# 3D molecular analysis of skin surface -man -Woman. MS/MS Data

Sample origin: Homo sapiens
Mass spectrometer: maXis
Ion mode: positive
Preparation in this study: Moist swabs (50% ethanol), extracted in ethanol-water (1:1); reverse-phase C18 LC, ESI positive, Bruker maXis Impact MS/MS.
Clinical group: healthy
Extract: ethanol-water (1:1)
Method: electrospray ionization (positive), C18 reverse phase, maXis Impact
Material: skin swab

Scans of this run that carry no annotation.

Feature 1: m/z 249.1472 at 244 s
strong (>30%): 249.147 247.134 233.976 207.188 135.054
medium (5-30%): 223.983 189.045 185.141 175.114 158.069 155.103 109.103 109.030 97.029

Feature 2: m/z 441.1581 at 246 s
strong (>30%): 441.153 439.241 210.118
medium (5-30%): 427.222 425.389 412.116 405.143 325.129 297.120 233.088 216.926 179.100 164.078 147.040

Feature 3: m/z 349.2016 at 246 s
strong (>30%): 332.165 317.178 301.110 291.112 238.049 224.105 209.124 206.007 180.071 164.117 163.108 158.009 153.104 151.045

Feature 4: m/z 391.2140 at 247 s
strong (>30%): 391.214 389.190 373.184 273.109 211.088 209.066 192.837 165.128 157.100 139.076 135.074 133.001 99.045 97.058

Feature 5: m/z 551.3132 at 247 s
strong (>30%): 551.306 549.310 534.308 532.277 493.125 480.652 448.254 441.162 392.322 361.126 357.135 337.142 337.105 297.110

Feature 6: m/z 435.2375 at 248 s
strong (>30%): 435.237 433.218 385.208 378.169 137.060
medium (5-30%): 419.287 349.202 342.109 335.190 334.163 301.289 230.056 227.119 162.063

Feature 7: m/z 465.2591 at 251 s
strong (>30%): 463.255 463.223 463.165 447.265 444.168 369.029 303.102 260.936 227.146 218.018 209.202 208.100 181.037 151.030

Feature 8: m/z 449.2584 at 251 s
strong (>30%): 447.277 442.860 433.239 431.235 429.218 420.163 413.238 351.221 332.375 251.101 245.136 199.129 173.120 158.838

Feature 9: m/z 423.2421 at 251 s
strong (>30%): 421.222 406.262 405.260 377.241 377.206 371.165 355.126 339.217 335.226 284.179 250.091 250.015 237.138 207.128

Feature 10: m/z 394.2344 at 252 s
strong (>30%): 392.283 392.212 391.263 391.206 377.238 372.313 372.086 371.100 335.183 268.120 235.153 219.028 181.050 116.076

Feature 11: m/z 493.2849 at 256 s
strong (>30%): 493.282 376.167 374.101 319.185 303.137 284.942 279.129 273.146 251.090 229.157 213.095 209.133 179.074 157.117

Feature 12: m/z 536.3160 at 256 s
strong (>30%): 494.302 467.298 453.195 421.225 365.025 351.154 323.183 321.104 309.209 279.155 229.163 177.050 161.058 138.028

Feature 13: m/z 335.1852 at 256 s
strong (>30%): 335.183 333.165
medium (5-30%): 333.269 304.095 298.027 291.144 271.743 215.145 187.094 167.176 167.065 138.994 131.082 100.092

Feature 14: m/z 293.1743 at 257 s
strong (>30%): 293.174 291.159 274.041 231.054 225.033 217.199 214.069 209.118 185.047 160.118 133.102 121.098 109.104 100.076

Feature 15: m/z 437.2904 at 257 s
strong (>30%): 437.289 435.269 435.224 430.227 402.177 307.153 235.947 233.113 203.087
medium (5-30%): 357.204 327.114 277.021 241.108 100.970

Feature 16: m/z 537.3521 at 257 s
strong (>30%): 535.322 535.282 534.317 518.976 484.256 439.237 223.124
medium (5-30%): 535.396 521.173 519.326 516.332 391.681 267.120 211.017

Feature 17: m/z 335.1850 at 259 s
strong (>30%): 335.183
medium (5-30%): 333.203 333.141 299.173 292.106 280.034 279.239 255.124 224.112 220.122 163.119 155.801 139.906 137.032

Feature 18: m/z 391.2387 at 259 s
strong (>30%): 389.194 374.914 373.223 359.714 336.186 297.035 251.122 245.135 237.068 203.135 149.022 125.095 117.020 107.090

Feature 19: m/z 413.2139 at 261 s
strong (>30%): 413.212
medium (5-30%): 395.095 381.160 378.262 378.100 373.674 368.058 349.080 301.093 253.106 221.118 217.164 214.165 191.070

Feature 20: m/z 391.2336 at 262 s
strong (>30%): 373.221 355.220 245.135 203.127
medium (5-30%): 389.139 367.119 293.205 290.183 287.001 199.135 184.075 167.108 139.040 131.061

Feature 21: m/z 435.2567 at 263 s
strong (>30%): 433.242 416.223 382.194 363.153 325.175 280.144 275.149 263.127 261.017 260.062 215.089 177.055 176.119 151.037

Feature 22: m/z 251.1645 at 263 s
strong (>30%): 251.161
medium (5-30%): 249.137 234.158 233.121 211.062 203.909 195.060 176.156 175.029 151.115 137.090 107.084 97.988 89.926

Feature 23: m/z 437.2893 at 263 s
strong (>30%): 437.284 435.261 435.235
medium (5-30%): 424.134 422.467 417.252 411.098 405.262 393.281 305.133 281.154 273.139 251.159 110.110

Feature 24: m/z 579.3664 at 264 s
strong (>30%): 577.325 476.207 472.773 402.144 366.140 355.164 353.769 349.232 343.996 338.100 253.315 189.086 163.070 125.095

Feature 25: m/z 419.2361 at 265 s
strong (>30%): 419.237 381.212 328.147 315.203 295.099 279.075 263.091 262.104 236.093 235.113 233.173 179.055 162.058 141.913

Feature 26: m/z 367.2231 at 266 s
strong (>30%): 365.134
medium (5-30%): 365.225 365.182 350.207 349.232 321.139 312.126 277.153 266.008 253.131 243.180 201.128 199.106 107.930

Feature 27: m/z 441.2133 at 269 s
strong (>30%): 441.210
medium (5-30%): 439.324 414.236 357.655 335.131 262.105 247.128 221.050 219.145 194.114 190.133 169.088 159.851 153.087

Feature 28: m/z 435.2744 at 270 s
strong (>30%): 435.268
medium (5-30%): 433.244 433.204 404.078 401.236 401.209 379.184 378.223 360.189 281.224 261.110 216.803 187.112 91.052

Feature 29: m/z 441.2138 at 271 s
strong (>30%): 441.211
medium (5-30%): 439.124 432.116 399.129 394.304 374.864 339.104 323.180 291.351 227.131 181.098 176.045 173.144 151.040

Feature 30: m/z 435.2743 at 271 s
strong (>30%): 433.258 401.415 401.214 382.945 376.210 375.214 341.193 319.153 315.161 308.211 278.348 276.204 271.208 261.115

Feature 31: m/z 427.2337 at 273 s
strong (>30%): 427.230
medium (5-30%): 425.228 425.167 300.102 275.144 263.173 256.130 243.124 241.139 193.056 178.999 141.090 127.120 125.057

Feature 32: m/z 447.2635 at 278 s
strong (>30%): 445.258 445.204 427.222 413.228 409.236 398.115 349.197 339.676 335.131 331.059 323.097 317.146 277.166 118.072

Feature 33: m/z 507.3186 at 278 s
strong (>30%): 505.312 505.244 477.137 448.735 357.109 318.218 267.914 267.159 262.101 259.007 203.146 193.089 163.119 123.040

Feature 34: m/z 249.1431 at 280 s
strong (>30%): 249.143 240.194 189.116 188.023 135.053
medium (5-30%): 237.079 218.815 217.096 210.112 170.824 169.826 169.121 167.005 149.807

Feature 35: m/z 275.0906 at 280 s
strong (>30%): 255.108 248.802 241.099 230.128 214.865 203.081 193.975 172.990 146.096 137.106 117.088

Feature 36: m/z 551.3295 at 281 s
strong (>30%): 549.372 549.307 548.286 547.250 486.289 393.181 335.175 325.032 313.157 285.160 248.768 235.092 192.076 155.103

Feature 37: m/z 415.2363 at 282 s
strong (>30%): 413.196 407.696 397.221 379.200 367.127 318.929 299.152 248.106 248.071 214.116 187.121 171.100 125.102 107.086

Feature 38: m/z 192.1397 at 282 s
strong (>30%): 192.138
medium (5-30%): 174.004 161.054 147.918 140.143 136.118 135.047 133.063 119.047 118.042 97.990 91.052 82.106
weak (<5%): 121.061

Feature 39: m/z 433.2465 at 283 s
strong (>30%): 415.231 245.136
medium (5-30%): 431.247 431.208 403.107 399.152 397.231 291.140 289.177 247.141 246.144 199.098 167.065 117.069

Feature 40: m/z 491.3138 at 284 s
strong (>30%): 489.282 489.239 488.279 476.155 473.969 461.255 417.264 402.097 375.222 359.170 305.178 302.050 277.230 223.091

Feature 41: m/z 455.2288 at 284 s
strong (>30%): 455.227
medium (5-30%): 453.275
weak (<5%): 441.211 417.264 376.368 294.071 292.143 279.155 267.150 226.118 193.117 175.045 150.046 145.104

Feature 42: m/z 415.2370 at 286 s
strong (>30%): 415.231
medium (5-30%): 345.197 331.121 285.150 275.024 261.117 257.067 227.133 227.068 191.084 171.102 140.125 125.110 105.065

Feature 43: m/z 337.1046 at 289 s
strong (>30%): 337.105
medium (5-30%): 335.262 335.182 319.193 303.133 295.143 292.180 277.143 267.093 212.943 185.041 169.067 157.107 153.853

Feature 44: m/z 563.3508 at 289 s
strong (>30%): 563.354 561.339 561.311
medium (5-30%): 547.319 546.253 520.536 486.297 465.161 371.169 305.080 302.108 270.127 236.099 220.943

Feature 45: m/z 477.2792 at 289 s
strong (>30%): 477.276 475.265 351.209 249.153
medium (5-30%): 474.115 466.179 461.413 461.220 435.182 319.668 311.321 253.134 206.776 188.126

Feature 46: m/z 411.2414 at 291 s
strong (>30%): 411.236 302.950 282.136 245.039
medium (5-30%): 409.167 395.177 395.114 331.157 312.263 311.065 287.210 276.167 187.112 99.043

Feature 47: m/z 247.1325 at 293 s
strong (>30%): 243.021 231.031 229.217 222.202 218.085 205.083 193.232 179.001 156.810 146.014 136.057 135.049 133.062 113.967

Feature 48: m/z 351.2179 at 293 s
strong (>30%): 349.239 349.194 335.218 294.183 279.228 251.124 219.174 207.110 194.935 175.069 167.036 158.798 150.106 128.905

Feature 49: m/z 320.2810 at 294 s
strong (>30%): 302.267
medium (5-30%): 305.248 288.149 287.170 285.262 284.262 275.202 234.905 217.120 182.064 151.045 118.088 108.085 98.107

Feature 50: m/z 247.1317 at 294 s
strong (>30%): 247.130
medium (5-30%): 245.086 230.252 228.976 208.934 143.855 141.878 135.051 112.988 85.865

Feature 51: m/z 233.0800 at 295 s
strong (>30%): 231.135 223.064 208.080 189.174 175.151 155.071 120.023 111.035 99.118
medium (5-30%): 221.097 193.089 107.047

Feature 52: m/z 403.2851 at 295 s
strong (>30%): 226.216
medium (5-30%): 403.280 401.170 387.250 380.674 347.171 270.237 235.162 227.211 224.088 212.076 199.067 171.136 167.075

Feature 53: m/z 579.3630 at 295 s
strong (>30%): 577.336 577.216 576.322 561.387 531.231 473.189 463.241 385.145 377.284 323.140 177.090 111.024
medium (5-30%): 377.071 212.012

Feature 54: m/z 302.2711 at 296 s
strong (>30%): 266.247
medium (5-30%): 302.267 284.260 267.249 249.220 236.236 234.223 226.217 203.118 200.199 183.009 137.060 120.084 107.068

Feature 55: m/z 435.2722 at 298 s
strong (>30%): 435.267 433.248
medium (5-30%): 420.264 415.224 412.440 340.212 323.094 294.758 271.090 236.831 211.128 207.091 178.917 100.974

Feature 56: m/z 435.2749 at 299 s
strong (>30%): 435.270 433.257
medium (5-30%): 433.226 433.220 432.318 416.252 387.167 346.131 342.201 320.135 261.144 209.118 187.129 182.101

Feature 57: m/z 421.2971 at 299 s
strong (>30%): 421.298 419.275 419.217 419.181 410.937 373.032 350.234 260.011 248.175 243.149 219.066 184.070 178.962 168.072

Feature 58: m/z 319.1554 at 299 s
strong (>30%): 319.152 317.239 313.228 272.101 181.061
medium (5-30%): 298.278 249.104 245.062 217.082 212.102 205.080 201.128 183.185 111.052

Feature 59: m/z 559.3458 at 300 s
strong (>30%): 557.317 541.315 539.315 502.276 489.291 466.227 386.263 308.910 305.137 199.093 193.053 127.079 125.093 125.066

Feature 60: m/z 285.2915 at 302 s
strong (>30%): 283.254 283.162 283.063 271.192 270.095 243.220 225.212 225.105 201.117 190.031 183.180 143.068 139.111 121.102

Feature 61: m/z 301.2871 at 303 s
strong (>30%): 299.181 279.145 240.229
medium (5-30%): 285.166 270.019 247.182 235.122 235.079 229.112 217.044 189.089 155.108 151.072 135.049

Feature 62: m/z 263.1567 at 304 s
strong (>30%): 261.108
medium (5-30%): 261.177 261.042 247.122 239.975 228.062 190.987 168.062 159.082 156.054 144.953 123.079 109.066 98.039

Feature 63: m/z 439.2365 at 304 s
strong (>30%): 437.253 437.192 406.242 404.263 376.152 332.971 321.125 319.394 317.171 305.171 298.040 251.134 235.134 197.988

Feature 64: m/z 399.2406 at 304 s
strong (>30%): 397.283 397.242 379.316 346.204 287.686 231.129 227.132 196.010 189.097 183.088 174.070 159.947 157.205 107.098

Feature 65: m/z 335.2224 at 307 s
strong (>30%): 335.218 333.204
medium (5-30%): 316.278 315.101 299.371 263.201 244.980 208.057 182.112 149.055 137.052 124.082 114.010 107.082

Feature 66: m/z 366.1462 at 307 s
strong (>30%): 364.226 348.198 345.711 330.234 323.118 313.087 309.837 291.163 268.161 257.811 253.178 252.115 156.096 153.087

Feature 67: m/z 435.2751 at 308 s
strong (>30%): 433.254 433.209 422.451 394.418 367.214 352.221 333.192 328.857 263.249 194.114 193.784 144.931 143.967 139.050

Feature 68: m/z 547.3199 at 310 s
strong (>30%): 547.326 527.480 511.293 432.310 416.130 415.225 373.189 369.241 338.256 324.146 316.288 293.168 287.700 263.114

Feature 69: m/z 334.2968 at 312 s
strong (>30%): 334.293 332.317 332.194 318.296 316.283 299.287 247.131 242.008 221.097 183.099 167.062 144.099 119.069
medium (5-30%): 236.917

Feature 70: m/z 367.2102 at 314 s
strong (>30%): 365.134
medium (5-30%): 365.221 365.189 365.033 347.293 345.212 305.195 289.251 288.193 255.105 248.040 163.073 150.168 127.111

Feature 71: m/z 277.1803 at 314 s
strong (>30%): 275.133 272.797 266.099 246.122 237.153 226.127 206.175 203.086 201.162 175.006 144.096 139.029 126.040
medium (5-30%): 275.195

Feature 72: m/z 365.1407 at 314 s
strong (>30%): 363.319 363.247 363.214 363.205 321.157 310.125 270.150 254.863 235.207 233.075 203.072 168.087 136.015 121.065

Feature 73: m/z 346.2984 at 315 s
strong (>30%): 346.294 227.199
medium (5-30%): 306.156 298.099 288.980 287.156 255.219 229.205 219.119 210.023 191.108 167.997 163.078 115.041

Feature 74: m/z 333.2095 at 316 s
strong (>30%): 331.251 331.184 317.295 317.164 274.173 261.222 253.188 238.104 223.135 221.074 201.077 196.860 191.103 145.097

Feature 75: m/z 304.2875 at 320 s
strong (>30%): 287.276 286.273 268.262
medium (5-30%): 286.044 269.258 268.302 265.901 226.217 221.109 202.780 199.017 171.177 135.118 133.143

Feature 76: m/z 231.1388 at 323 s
strong (>30%): 229.270 227.128 200.099 144.072 135.049
medium (5-30%): 229.211 212.223 212.180 211.925 202.174 191.048 138.096 127.171 89.933

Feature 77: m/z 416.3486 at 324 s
strong (>30%): 414.362 413.258 396.278 357.180 354.169 346.047 335.207 301.092 293.173 279.178 211.088 209.161 200.180 157.077

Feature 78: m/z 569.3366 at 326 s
strong (>30%): 569.334 553.295 413.272 358.657 154.091 123.051
medium (5-30%): 567.341 438.206 413.232 383.206 277.170 266.177 125.095 111.054

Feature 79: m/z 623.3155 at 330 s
strong (>30%): 623.308 606.527 589.255 544.320 511.241 501.754 481.734 451.293 426.169 407.261 350.080 248.143 245.066 189.119

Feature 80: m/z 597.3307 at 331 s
strong (>30%): 595.340 588.098 583.247 567.322 501.095 479.157 415.485 365.143 309.194 281.158 262.866 227.128 123.084 97.102

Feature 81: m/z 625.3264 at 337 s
strong (>30%): 625.323
medium (5-30%): 622.851 593.365 545.202 517.308 437.186 365.143 333.199 258.207 237.116 216.926 139.075 107.079 105.034

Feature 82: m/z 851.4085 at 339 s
strong (>30%): 437.191
medium (5-30%): 847.340 735.399 453.178 439.195 438.203 434.262 393.246 352.084 323.019 320.071 311.227 154.982 136.120

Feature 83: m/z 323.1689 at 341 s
strong (>30%): 323.165 321.109
medium (5-30%): 251.097 248.200 243.143 243.087 176.082 161.056 133.061 118.040 115.054 107.043 105.070 103.049

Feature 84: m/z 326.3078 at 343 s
strong (>30%): 308.337 308.298 291.263 290.210 286.289 233.295 165.023 136.064 98.067
medium (5-30%): 301.079 288.200 285.281 278.283 199.062

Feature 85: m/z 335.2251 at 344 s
strong (>30%): 333.290 333.191 333.167 319.241 293.069 289.157 258.905 237.214 231.144 222.182 196.169 181.122 168.077 115.049

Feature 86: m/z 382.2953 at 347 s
strong (>30%): 382.294
medium (5-30%): 375.997 373.235 364.318 362.273 339.181 323.112 313.158 298.938 273.149 248.146 193.125 181.860 132.100

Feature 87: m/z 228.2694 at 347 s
strong (>30%): 228.266
medium (5-30%): 209.144 186.957 156.933 140.946 129.872 107.020 93.856

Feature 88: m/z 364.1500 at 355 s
strong (>30%): 362.327 355.183 341.143 323.122 322.150 321.147 314.060 251.115 131.089
medium (5-30%): 328.234 325.122 275.130 207.123 136.915

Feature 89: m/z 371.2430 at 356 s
strong (>30%): 371.241 255.229
medium (5-30%): 369.289 353.213 330.144 281.004 245.230 236.917 227.119 190.169 189.103 171.103 127.104 98.136

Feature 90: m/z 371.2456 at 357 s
strong (>30%): 371.243 369.305 369.269 369.198 366.202 358.205 353.190 255.243 171.102 85.960
medium (5-30%): 278.119 255.290 225.039 129.069

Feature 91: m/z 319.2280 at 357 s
strong (>30%): 319.225 263.241 209.101 105.032
medium (5-30%): 317.333 317.218 317.173 285.227 257.233 253.100 239.196 203.061 151.072 149.053
